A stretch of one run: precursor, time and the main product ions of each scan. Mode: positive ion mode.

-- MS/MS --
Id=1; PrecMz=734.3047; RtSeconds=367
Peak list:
> 104.1109 12
> 280.1031 51
> 477.1837 22
> 537.2175 100
> 545.1818 4
> 734.3071 36

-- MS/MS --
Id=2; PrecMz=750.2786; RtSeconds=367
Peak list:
> 104.1109 9
> 280.0984 42
> 296.0764 58
> 361.2319 6
> 477.1929 33
> 493.1687 9
> 535.5543 6
> 537.2208 100
> 553.1947 47
> 561.1562 6
> 690.2377 6
> 734.2957 30

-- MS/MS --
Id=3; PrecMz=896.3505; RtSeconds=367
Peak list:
> 104.1095 20
> 108.8586 7
> 172.9626 7
> 192.9393 7
> 216.9286 13
> 220.0612 7
> 222.0107 7
> 254.0544 7
> 274.9012 7
> 280.1196 7
> 296.0740 13
> 537.2110 33
> 553.2277 13
> 575.1685 13
> 618.1511 20
> 639.2261 13
> 647.1636 33
> 699.2724 13
> 721.2386 33
> 732.5487 13
> 750.2505 93
> 896.3560 100

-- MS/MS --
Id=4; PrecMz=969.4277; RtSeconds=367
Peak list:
> 104.1095 15
> 148.1879 8
> 196.1147 8
> 227.0711 8
> 259.1285 8
> 280.1102 8
> 296.0909 8
> 319.2439 8
> 347.0437 8
> 348.8893 8
> 353.6912 8
> 379.4428 8
> 389.1263 8
> 414.4367 8
> 442.0207 8
> 463.7139 8
> 493.1406 8
> 506.5663 8
> 750.2851 15
> 794.3160 100
> 896.3686 23
> 969.4255 71

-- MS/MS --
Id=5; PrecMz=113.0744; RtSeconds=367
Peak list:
> 40.0197 9
> 40.9380 9
> 41.0415 9
> 42.0351 22
> 43.0424 11
> 44.0524 9
> 45.0683 11
> 51.0153 9
> 53.8945 9
> 56.0145 9
> 56.9683 9
> 58.9951 9
> 62.9796 9
> 64.0459 9
> 67.0345 11
> 70.0678 100
> 80.0538 11
> 81.0451 22
> 81.8836 11
> 94.0544 11
> 96.0742 11
> 102.0376 11

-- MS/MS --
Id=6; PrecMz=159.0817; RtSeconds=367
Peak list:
> 43.0544 6
> 70.0666 100
> 113.0761 4

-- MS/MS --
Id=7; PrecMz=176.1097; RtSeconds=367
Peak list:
> 70.0678 100
> 113.0746 13

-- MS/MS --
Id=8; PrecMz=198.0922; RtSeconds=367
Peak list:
> 70.0666 100
> 98.9775 9
> 113.0731 21
> 153.0688 4

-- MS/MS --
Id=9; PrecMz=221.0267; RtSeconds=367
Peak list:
> 52.0078 33
> 98.9803 67
> 124.0137 33
> 139.9351 29
> 142.0493 33
> 144.8925 29
> 144.9957 29
> 145.9008 29
> 146.0842 29
> 146.8819 29
> 148.9929 29
> 150.1875 29
> 153.0671 33
> 153.9220 29
> 157.0993 33
> 162.9445 33
> 163.0539 33
> 164.0694 33
> 168.8124 67
> 181.0656 33
> 189.0933 100
> 204.1241 67

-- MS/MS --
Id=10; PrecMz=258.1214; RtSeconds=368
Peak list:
> 60.0827 7
> 86.0988 23
> 104.1108 100
> 125.0048 32
> 166.0683 5
> 184.0811 11

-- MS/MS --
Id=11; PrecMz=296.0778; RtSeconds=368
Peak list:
> 60.0816 5
> 86.1001 23
> 104.1108 100
> 125.0032 22
> 166.0701 7
> 184.0811 10

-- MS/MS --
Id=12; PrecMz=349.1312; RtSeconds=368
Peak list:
> 76.0254 17
> 84.0469 45
> 86.0988 8
> 104.1108 18
> 116.0241 5
> 126.0566 7
> 130.0498 49
> 142.0359 90
> 144.0158 5
> 147.0812 6
> 153.0741 6
> 154.0528 5
> 162.0291 12
> 170.0325 69
> 171.0824 100
> 179.0516 7
> 187.0600 5
> 199.0599 11
> 227.0518 12
> 245.0652 18
> 291.0772 6
> 349.1331 7

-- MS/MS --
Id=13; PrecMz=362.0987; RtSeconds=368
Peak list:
> 60.0816 10
> 71.0749 11
> 86.1001 100
> 104.1093 23
> 122.9954 5
> 125.0032 28
> 135.0149 5
> 166.0683 28
> 179.0215 14
> 184.0792 27
> 184.9688 3
> 208.0846 4
> 228.9829 16
> 254.9936 4
> 266.1063 32
> 267.0011 31
> 285.0118 51
> 344.0886 45
> 362.0974 43

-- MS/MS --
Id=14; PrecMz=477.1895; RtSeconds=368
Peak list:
> 86.0962 6
> 104.1108 24
> 221.0273 38
> 280.1029 100
> 344.0834 5

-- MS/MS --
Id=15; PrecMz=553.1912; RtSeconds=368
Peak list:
> 104.1108 15
> 236.9991 8
> 280.1029 8
> 296.0761 100

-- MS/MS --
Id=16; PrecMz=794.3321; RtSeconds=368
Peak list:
> 104.1122 6
> 237.0056 3
> 280.1029 15
> 296.0786 66
> 361.2181 8
> 537.2202 82
> 794.3270 100

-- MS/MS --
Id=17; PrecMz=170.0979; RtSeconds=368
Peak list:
> 41.0397 5
> 56.0513 11
> 68.0498 9
> 81.0464 10
> 82.0566 6
> 83.0616 57
> 95.0630 14
> 96.0700 37
> 97.0810 15
> 107.0639 6
> 109.0771 13
> 124.0920 100
> 125.0755 6

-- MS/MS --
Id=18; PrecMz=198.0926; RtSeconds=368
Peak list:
> 42.9742 5
> 43.9414 5
> 47.9831 5
> 55.0541 6
> 56.0503 6
> 57.0394 6
> 84.0495 18
> 88.8670 6
> 96.9979 12
> 98.9775 100
> 123.0328 6
> 126.0314 6
> 127.1699 6
> 129.1123 6
> 137.0737 12
> 138.0545 12
> 138.9808 6
> 139.9035 6
> 143.0847 6
> 143.9602 6
> 153.0688 96
> 198.0915 12

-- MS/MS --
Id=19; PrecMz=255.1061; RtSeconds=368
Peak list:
> 55.0176 4
> 57.0330 4
> 69.0341 5
> 70.0666 4
> 84.0456 23
> 85.0289 5
> 106.0310 11
> 123.0578 100
> 126.0251 8
> 130.0562 5
> 153.0410 6
> 164.0424 5
> 192.0364 8
> 238.0409 5

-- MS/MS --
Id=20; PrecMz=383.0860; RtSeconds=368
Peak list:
> 57.0299 5
> 74.0605 10
> 80.0500 5
> 84.0520 5
> 86.1027 5
> 113.0477 5
> 123.0562 15
> 126.0266 5
> 141.0194 5
> 153.0393 10
> 158.8746 5
> 192.0383 5
> 207.0196 5
> 207.9792 10
> 226.0787 5
> 245.2236 5
> 261.2774 5
> 323.0162 5
> 324.0045 100
> 340.1142 10
> 366.0285 5
> 372.6782 5

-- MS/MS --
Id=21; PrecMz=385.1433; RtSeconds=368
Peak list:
> 70.0643 3
> 80.9617 3
> 86.1014 9
> 87.1006 3
> 88.0264 16
> 97.0298 6
> 99.0461 3
> 104.1122 9
> 116.0650 3
> 119.0408 6
> 134.0304 78
> 136.0637 100
> 139.9334 3
> 173.0937 3
> 190.8735 3
> 231.1615 6
> 240.1009 6
> 250.0825 6
> 266.1086 27
> 324.0121 6
> 325.0096 9
> 326.0035 17

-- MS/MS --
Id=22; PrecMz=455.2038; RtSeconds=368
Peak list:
> 104.1093 22
> 221.0252 38
> 280.1029 100

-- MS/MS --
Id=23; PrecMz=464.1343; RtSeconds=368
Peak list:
> 86.0962 8
> 104.1108 50
> 221.0273 30
> 237.0056 26
> 280.1029 69
> 296.0786 100
> 429.0977 5

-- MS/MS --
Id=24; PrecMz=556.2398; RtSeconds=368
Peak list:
> 104.1093 8
> 105.0968 4
> 122.0760 4
> 126.8927 4
> 191.0483 17
> 220.0839 8
> 221.0315 8
> 237.0056 8
> 249.1389 17
> 280.1029 17
> 283.1240 13
> 296.0761 13
> 298.0745 8
> 299.0823 8
> 345.1244 8
> 359.1138 13
> 388.1313 8
> 410.0620 13
> 427.1843 49
> 511.3787 8
> 538.2533 17
> 556.2393 100

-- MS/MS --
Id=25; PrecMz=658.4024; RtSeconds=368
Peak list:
> 50.0572 2
> 72.0843 2
> 94.0940 2
> 98.8657 2
> 104.1065 4
> 191.0502 4
> 221.0210 2
> 236.9969 2
> 244.1772 17
> 256.1529 2
> 258.1338 9
> 274.1535 2
> 280.1029 9
> 286.0995 2
> 296.0761 9
> 300.1307 2
> 302.1525 4
> 456.3465 4
> 484.0940 4
> 504.2940 4
> 556.2559 4
> 658.4052 100

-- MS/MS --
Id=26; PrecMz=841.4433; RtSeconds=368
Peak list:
> 244.1750 1
> 280.1146 1
> 504.3098 1
> 551.0905 1
> 658.4016 3
> 838.8604 1
> 841.4349 100

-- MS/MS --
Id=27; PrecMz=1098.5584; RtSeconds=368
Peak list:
> 104.1079 4
> 140.1429 4
> 202.8271 4
> 237.2783 4
> 247.1442 4
> 258.1203 4
> 284.2744 4
> 326.7754 4
> 360.7215 4
> 375.9382 4
> 467.9295 4
> 495.0019 4
> 527.3441 4
> 557.2706 4
> 578.2357 4
> 626.9095 4
> 659.5091 4
> 661.9439 4
> 674.1158 4
> 685.1878 4
> 841.4431 100
> 1098.5714 64

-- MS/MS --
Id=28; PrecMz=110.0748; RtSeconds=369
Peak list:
> 42.0360 6
> 49.0590 9
> 54.0370 9
> 56.0514 67
> 66.0361 52
> 69.0505 6
> 81.0465 23
> 82.0554 36
> 83.0629 100
> 93.0500 34
> 110.0761 12

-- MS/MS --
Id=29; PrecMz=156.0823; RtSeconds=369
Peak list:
> 56.0503 8
> 68.0510 4
> 81.0465 7
> 82.0554 15
> 83.0629 64
> 93.0473 34
> 95.0631 9
> 110.0746 100

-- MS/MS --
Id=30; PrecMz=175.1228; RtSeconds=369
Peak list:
> 42.0360 6
> 43.0176 4
> 56.0524 10
> 59.0664 4
> 60.0577 4
> 66.0338 3
> 67.0553 14
> 68.0533 3
> 70.0679 52
> 74.0255 23
> 81.0477 10
> 82.0542 10
> 83.0617 59
> 84.0817 80
> 88.0410 18
> 93.0459 30
> 95.0617 4
> 99.0084 4
> 101.0210 6
> 110.0746 100
> 112.0771 4
> 115.0514 4

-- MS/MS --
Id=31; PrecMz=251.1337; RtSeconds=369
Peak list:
> 56.0503 13
> 69.0376 13
> 70.0667 13
> 76.0230 13
> 81.0743 13
> 82.0707 13
> 84.0482 100
> 85.0303 20
> 86.0598 13
> 87.0469 13
> 96.0467 13
> 98.0639 20
> 114.0571 26
> 124.0780 20
> 130.0531 67
> 142.0562 26
> 152.0760 26
> 170.0876 20
> 188.0995 26
> 196.9717 33
> 216.0972 20
> 223.9875 94

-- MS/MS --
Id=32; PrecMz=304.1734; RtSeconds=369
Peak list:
> 60.0468 34
> 70.0702 56
> 72.0832 22
> 84.0470 56
> 101.0196 22
> 102.0576 45
> 112.0890 22
> 113.0612 22
> 114.1037 34
> 116.0742 56
> 124.0154 22
> 129.0693 22
> 130.0547 34
> 132.0190 22
> 156.0760 56
> 157.1118 34
> 158.0945 90
> 167.0878 22
> 173.0957 45
> 175.1207 100
> 184.0832 22
> 185.0282 45

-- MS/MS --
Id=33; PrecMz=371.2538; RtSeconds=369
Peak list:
> 60.0414 25
> 70.0632 50
> 71.0880 75
> 83.0527 25
> 86.1028 25
> 97.0354 25
> 101.0605 100
> 104.1137 50
> 111.0499 50
> 112.0905 50
> 126.0551 25
> 129.0597 75
> 136.0622 25
> 146.0996 25
> 149.9415 25
> 157.1171 50
> 172.0010 50
> 215.1397 50
> 237.1508 50
> 254.1709 75
> 266.1019 100
> 272.1794 50

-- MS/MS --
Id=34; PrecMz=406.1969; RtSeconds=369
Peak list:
> 60.0490 20
> 84.0495 20
> 96.0481 20
> 97.0326 20
> 98.0639 20
> 100.0178 20
> 104.1109 20
> 116.0772 60
> 126.0583 100
> 138.0612 40
> 144.0682 40
> 145.0550 20
> 156.0865 20
> 156.8442 20
> 166.1300 20
> 203.1156 80
> 204.0921 40
> 260.0365 40
> 267.1116 40
> 347.0855 40
> 359.4284 40
> 388.1454 40

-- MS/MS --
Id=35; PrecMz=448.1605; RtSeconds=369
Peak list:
> 104.1109 33
> 221.0254 36
> 280.1031 100

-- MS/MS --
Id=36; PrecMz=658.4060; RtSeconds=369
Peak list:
> 72.0880 3
> 77.0052 3
> 78.8750 3
> 79.0523 3
> 86.0963 3
> 104.1152 5
> 129.1029 3
> 146.9280 3
> 172.1116 3
> 187.9550 3
> 201.0259 3
> 209.0204 3
> 211.1572 3
> 213.1387 3
> 221.0254 10
> 244.1730 13
> 258.1227 8
> 280.0984 17
> 302.1479 8
> 456.3379 5
> 504.2976 8
> 658.4021 100

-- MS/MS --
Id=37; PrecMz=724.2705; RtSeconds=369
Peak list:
> 104.1094 4
> 219.2614 4
> 221.0296 7
> 280.1031 100
> 564.7773 4
> 658.4093 11

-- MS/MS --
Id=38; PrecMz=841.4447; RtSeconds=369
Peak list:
> 280.1031 2
> 296.0739 1
> 724.4463 1
> 779.4928 1
> 838.8286 1
> 841.4396 100

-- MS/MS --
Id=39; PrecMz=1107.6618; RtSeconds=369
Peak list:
> 145.9467 3
> 185.9489 3
> 207.7767 3
> 215.2325 3
> 280.0984 3
> 320.2616 3
> 333.1936 3
> 342.8778 3
> 349.2332 3
> 405.6800 3
> 457.4794 3
> 506.7591 3
> 535.3883 3
> 568.7856 3
> 571.2921 3
> 678.5571 3
> 726.0965 3
> 804.3644 3
> 817.4789 3
> 838.8082 3
> 841.4355 87
> 1107.6603 100

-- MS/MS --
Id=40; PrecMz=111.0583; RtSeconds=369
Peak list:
> 42.0351 4
> 54.0360 8
> 55.0437 4
> 56.0503 4
> 57.0543 4
> 81.0490 27
> 82.0554 100
> 83.0629 26
> 84.0689 4
> 95.0617 4
> 111.0588 4

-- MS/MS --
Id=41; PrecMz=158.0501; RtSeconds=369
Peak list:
> 43.0194 4
> 56.0503 14
> 70.0314 4
> 83.0655 3
> 84.0470 100
> 93.0473 3

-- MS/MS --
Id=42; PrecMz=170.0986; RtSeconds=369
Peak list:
> 56.0503 14
> 68.0510 13
> 81.0465 13
> 83.0617 61
> 95.0631 7
> 96.0715 45
> 97.0783 17
> 109.0787 15
> 124.0905 100
> 125.0756 6

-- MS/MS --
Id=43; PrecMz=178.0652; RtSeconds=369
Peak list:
> 43.0176 6
> 56.0503 26
> 58.0533 6
> 61.0738 6
> 67.0564 6
> 70.0667 100
> 71.0702 32
> 72.0808 13
> 74.0291 13
> 76.0291 13
> 81.0465 19
> 83.0617 13
> 88.0436 26
> 89.0089 13
> 90.0448 13
> 96.0756 13
> 109.0787 13
> 113.0747 13
> 114.0391 13
> 115.0785 26
> 124.0874 39
> 161.0843 13

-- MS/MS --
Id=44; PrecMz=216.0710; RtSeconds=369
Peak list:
> 44.0505 100
> 98.9874 5

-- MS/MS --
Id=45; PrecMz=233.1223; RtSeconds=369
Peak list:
> 44.0524 4
> 55.0563 12
> 56.0524 4
> 62.0618 4
> 70.0326 4
> 72.0808 100
> 74.0267 4
> 88.0397 10
> 98.9860 8
> 134.0468 4

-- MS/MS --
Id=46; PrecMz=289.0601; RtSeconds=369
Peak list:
> 41.9532 14
> 72.0844 27
> 84.0470 14
> 88.0397 14
> 100.9504 14
> 112.0221 41
> 114.0767 14
> 116.0212 14
> 126.0741 14
> 127.0036 14
> 134.0338 14
> 137.1561 14
> 140.0200 100
> 141.8335 14
> 143.9586 14
> 156.0531 14
> 158.0274 27
> 169.0555 27
> 175.0426 14
> 186.0313 55
> 215.0511 14
> 243.0521 27

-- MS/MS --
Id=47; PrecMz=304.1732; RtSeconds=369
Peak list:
> 60.0566 17
> 70.0655 63
> 72.0808 14
> 84.0444 23
> 102.0590 19
> 112.0890 26
> 114.1052 14
> 115.0906 22
> 116.0742 60
> 129.0166 10
> 130.0531 27
> 156.0690 21
> 157.1118 10
> 158.0998 100
> 173.0957 10
> 175.1225 63
> 185.1009 10
> 210.0987 14
> 227.1176 10
> 269.1252 10
> 286.1615 36
> 304.1764 10

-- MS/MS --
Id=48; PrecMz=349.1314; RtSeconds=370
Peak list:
> 76.0230 21
> 84.0457 48
> 114.0421 4
> 116.0182 5
> 126.0583 7
> 130.0547 51
> 142.0377 74
> 144.0109 5
> 147.0882 6
> 153.0742 4
> 154.0547 7
> 162.0256 11
> 170.0327 50
> 171.0807 100
> 179.0555 11
> 187.0640 4
> 188.0398 4
> 199.0680 6
> 211.0633 4
> 227.0583 9
> 245.0654 18
> 291.0775 6

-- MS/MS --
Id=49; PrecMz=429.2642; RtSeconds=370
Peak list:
> 46.0654 7
> 70.0667 10
> 76.0242 7
> 84.0470 10
> 112.0399 7
> 115.0906 7
> 116.0757 13
> 130.0531 10
> 142.0377 13
> 147.0933 7
> 170.0162 20
> 171.0843 10
> 179.0555 7
> 210.9796 10
> 255.1554 10
> 267.9966 10
> 324.0301 10
> 332.2016 13
> 342.1885 16
> 368.0239 21
> 386.0275 34
> 429.2582 100

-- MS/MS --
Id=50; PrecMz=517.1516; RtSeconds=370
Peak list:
> 104.1080 24
> 221.0275 25
> 258.1205 7
> 260.1339 6
> 280.1031 100
> 386.0164 4
> 411.2527 4
> 429.2640 7

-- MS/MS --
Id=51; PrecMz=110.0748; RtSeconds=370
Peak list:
> 41.0433 6
> 42.0369 6
> 49.0599 6
> 54.0349 11
> 56.0524 89
> 66.0361 22
> 68.0498 6
> 69.0446 8
> 73.0625 11
> 81.0490 26
> 82.0554 54
> 83.0629 100
> 93.0473 42
> 110.0775 8

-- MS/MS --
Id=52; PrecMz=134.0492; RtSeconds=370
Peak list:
> 43.0203 44
> 46.0292 28
> 58.0662 5
> 64.9296 5
> 70.0314 29
> 74.0255 100
> 75.0276 5
> 88.0436 5
> 118.0982 5

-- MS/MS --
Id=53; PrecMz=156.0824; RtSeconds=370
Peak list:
> 56.0503 10
> 68.0498 4
> 81.0477 6
> 82.0541 18
> 83.0629 70
> 93.0473 38
> 95.0617 8
> 110.0746 100

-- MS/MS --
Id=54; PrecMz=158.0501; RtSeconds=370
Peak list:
> 43.0176 15
> 53.0017 3
> 56.0503 7
> 60.0446 8
> 66.0350 3
> 68.0498 6
> 70.0302 17
> 71.0133 3
> 74.0255 6
> 81.0465 6
> 82.0529 15
> 83.0629 42
> 84.0585 3
> 88.0423 6
> 93.0486 34
> 95.0631 6
> 99.0084 21
> 110.0746 100
> 116.0378 3

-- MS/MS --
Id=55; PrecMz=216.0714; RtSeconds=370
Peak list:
> 44.0505 100
> 98.9860 4

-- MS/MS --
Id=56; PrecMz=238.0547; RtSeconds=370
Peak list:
> 44.0496 9
> 98.9874 9
> 115.0393 13
> 120.9684 8
> 146.0027 3
> 177.0003 16
> 195.0101 100

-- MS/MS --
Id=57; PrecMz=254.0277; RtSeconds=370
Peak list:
> 49.0747 9
> 60.9980 9
> 62.8860 9
> 70.0537 9
> 74.9960 9
> 82.0541 9
> 83.9774 9
> 87.0443 18
> 88.0410 18
> 95.0603 9
> 98.0987 9
> 107.1396 9
> 110.0761 9
> 115.0408 9
> 118.9259 36
> 119.9657 9
> 120.9653 9
> 136.9340 100
> 148.0219 27
> 161.9719 66
> 192.9627 18
> 195.0140 45

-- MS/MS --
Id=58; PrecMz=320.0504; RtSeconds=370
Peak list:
> 44.0496 100
> 68.0510 4
> 76.0205 4
> 84.0444 6
> 88.0225 6
> 136.9340 4
> 156.0724 6
> 162.0328 4
> 219.0221 4
> 240.9838 9
> 242.0146 4
> 258.9995 8
> 260.0319 4

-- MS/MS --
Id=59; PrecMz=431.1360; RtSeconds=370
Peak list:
> 44.0505 40
> 62.0607 32
> 173.0254 4
> 198.0600 40
> 216.0703 100

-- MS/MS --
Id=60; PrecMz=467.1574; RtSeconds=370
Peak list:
> 62.0596 8
> 129.1060 2
> 145.9925 2
> 147.1870 2
> 155.0330 2
> 158.9669 2
> 169.1377 2
> 173.0365 3
> 185.1047 2
> 189.8150 2
> 198.0600 14
> 198.7786 2
> 199.2187 2
> 203.0555 3
> 211.0245 2
> 216.0724 26
> 287.0870 6
> 290.9408 3
> 335.1126 5
> 342.7944 3
> 408.0243 3
> 467.1519 100

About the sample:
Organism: Homo sapiens
Mass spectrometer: ABI Sciex 6600 TripleTOF
Genotype: wild type
Material: breast cancer cells
Strain: MCF-7
Sample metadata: chromatography: Reversed phase; ACQUITY UPLC BEH Amide (100 x 2.1mm,1.7um)
Dataset: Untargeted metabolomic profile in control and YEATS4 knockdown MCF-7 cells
